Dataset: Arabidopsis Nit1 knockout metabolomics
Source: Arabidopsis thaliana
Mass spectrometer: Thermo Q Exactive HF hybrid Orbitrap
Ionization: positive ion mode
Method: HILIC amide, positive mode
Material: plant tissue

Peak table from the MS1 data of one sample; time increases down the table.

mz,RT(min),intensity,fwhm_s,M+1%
95.0492,1.96,1.4e6,8,-
225.0756,1.96,1.3e6,5,-
105.0336,1.96,1.3e6,5,6
409.1629,1.96,1.1e6,5,23
146.0602,2.00,6.3e6,3,8
207.0767,2.00,5.5e6,3,10
369.1912,2.00,5.8e6,4,23
102.1279,2.00,4.3e6,5,-
402.1764,2.00,1.3e6,6,20
88.0758,2.01,3.8e6,32,-
127.1231,2.01,2.6e6,1,11
392.0746,2.01,2.4e6,3,21
376.1007,2.01,2.4e6,3,17
183.0654,2.01,1.7e6,5,13
174.0551,2.01,1.4e6,4,15
205.1226,2.01,1.3e6,4,14
302.1601,2.02,6.6e6,4,15
179.0739,2.02,3.4e6,3,-
107.0856,2.02,3.0e6,3,-
161.0632,2.02,2.9e6,4,7
130.1592,2.02,2.5e6,4,-
92.0370,2.02,1.2e6,5,-
163.1119,2.02,1.1e6,4,-
432.2596,2.03,1.7e6,7,23
165.1276,2.04,8.9e6,6,12
387.2018,2.04,8.6e6,6,19
189.1276,2.04,6.6e6,6,13
183.1382,2.04,5.1e6,6,10
147.1169,2.04,3.8e6,6,11
425.1577,2.04,3.7e6,6,20
149.0963,2.04,3.3e6,6,12
123.0805,2.04,3.0e6,3,-
167.1068,2.04,2.6e6,6,9
105.0700,2.04,1.5e6,8,-
205.0710,2.04,1.4e6,6,12
85.0285,2.04,1.3e6,5,-
285.0972,2.04,4.6e6,5,15
409.1837,2.04,3.3e6,6,24
180.0868,2.04,3.0e6,7,6
145.0497,2.04,1.7e6,6,4
